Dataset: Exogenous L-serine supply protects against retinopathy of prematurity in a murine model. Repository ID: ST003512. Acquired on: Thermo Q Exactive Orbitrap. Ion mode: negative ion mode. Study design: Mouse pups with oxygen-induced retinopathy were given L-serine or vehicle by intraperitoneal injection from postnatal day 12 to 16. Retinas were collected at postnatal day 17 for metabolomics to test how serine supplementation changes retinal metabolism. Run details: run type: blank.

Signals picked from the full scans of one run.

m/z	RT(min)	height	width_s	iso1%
197.9962	23.75	8.2e3	77	-
149.0455	23.75	5.9e3	23	-
224.9145	23.77	6.3e3	62	-
178.9822	23.79	3.1e4	62	-
172.9972	23.79	2.0e4	17	-
143.9141	23.79	5.4e3	70	-
175.0606	23.82	5.5e3	26	-
172.9150	23.84	2.4e4	15	-
78.3843	23.84	5.8e3	33	-
78.3842	23.86	6.8e3	36	-
183.9985	23.91	5.4e3	61	-
154.9817	23.93	8.4e3	21	-
76.9812	23.93	7.6e3	21	-
119.0396	23.93	7.2e3	15	-
76.9563	23.95	1.0e4	21	-
134.0456	23.95	7.7e3	50	-
88.4883	23.95	5.7e3	22	-
221.9415	23.95	5.4e3	34	-
282.8543	23.95	5.2e3	68	-
118.9918	23.98	9.2e3	21	-
192.9018	23.98	8.2e3	212	-
172.9971	24.05	2.0e4	28	-
154.9804	24.05	1.1e4	28	-
176.9277	24.07	2.0e4	52	-
136.9350	24.07	1.7e4	28	-
290.8976	24.09	5.2e3	22	-
180.9900	24.12	6.9e3	68	-
232.8945	24.12	6.4e3	32	-
172.9162	24.14	1.4e4	7	-
154.9120	24.14	6.0e3	14	-
118.9927	24.14	5.5e3	11	-
221.9415	24.14	5.3e3	21	-
132.8664	24.16	1.4e4	200	-
149.0453	24.16	6.6e3	11	-
120.0188	24.18	2.9e4	35	-
175.0609	24.18	6.3e3	7	-
177.0767	24.21	7.3e3	28	-
116.8983	24.21	5.3e3	39	-
187.0610	24.23	6.0e3	29	-
84.7057	24.23	5.8e3	26	-
296.8815	24.25	6.0e3	86	-
90.0085	24.28	9.4e3	23	-
235.1690	24.28	5.2e3	146	-
157.0505	24.30	1.2e4	25	-
133.0505	24.30	1.1e4	22	-
174.9553	24.30	6.7e3	17	-
92.0241	24.32	1.3e4	26	-
124.0501	24.32	7.8e3	36	-
68.0129	24.32	6.9e3	15	-
122.0345	24.34	2.4e4	22	-
145.0505	24.34	2.3e4	23	-
131.0348	24.34	1.8e4	23	-
175.0611	24.34	1.3e4	14	-
107.0430	24.34	1.2e4	25	-
118.0396	24.34	1.2e4	23	-
159.0661	24.34	9.6e3	22	-
186.0770	24.34	8.6e3	23	-
147.0661	24.34	7.4e3	28	-
116.0240	24.34	6.7e3	18	-
189.0766	24.34	6.5e3	28	-
252.9494	24.34	5.8e3	14	-
130.0396	24.37	1.2e4	21	-
88.4881	24.37	5.7e3	44	-
133.0393	24.39	6.1e3	39	-
336.8673	24.39	6.1e3	44	-
318.9210	24.39	5.2e3	8	-
146.9848	24.41	1.4e4	17	-
212.9566	24.41	1.3e4	14	-
171.0662	24.41	9.6e3	23	-
173.9605	24.41	7.7e3	66	-
178.9647	24.41	7.6e3	15	-
172.0614	24.41	5.6e3	35	-
81.0445	24.44	1.7e4	18	-
108.0189	24.44	1.0e4	28	-
149.0454	24.44	9.0e3	15	-
146.0344	24.44	7.2e3	23	-
138.0657	24.44	6.2e3	26	-
246.9323	24.44	5.7e3	19	-
161.0453	24.44	5.5e3	11	-
134.0411	24.44	5.2e3	52	-
172.9160	24.46	2.2e4	11	-
154.9117	24.46	9.5e3	19	-
76.9567	24.46	8.5e3	19	-
118.9925	24.46	8.1e3	19	-
146.0444	24.46	5.6e3	70	-
76.9808	24.51	9.5e3	58	-
149.0455	24.53	7.0e3	12	-
172.9976	24.55	2.1e4	28	-
221.9422	24.57	5.4e3	47	-
154.9807	24.64	1.2e4	32	-
78.3842	24.64	5.8e3	55	-
136.9350	24.69	1.9e4	88	-
94.9956	24.74	3.1e4	8	-
167.9855	24.74	7.6e3	23	-
172.9148	24.76	2.2e4	10	-
154.9105	24.76	1.1e4	10	-
175.0609	24.76	7.1e3	30	-
274.8794	24.80	7.6e3	17	-
391.9068	24.80	5.2e3	10	-
196.9343	24.83	1.6e4	126	-
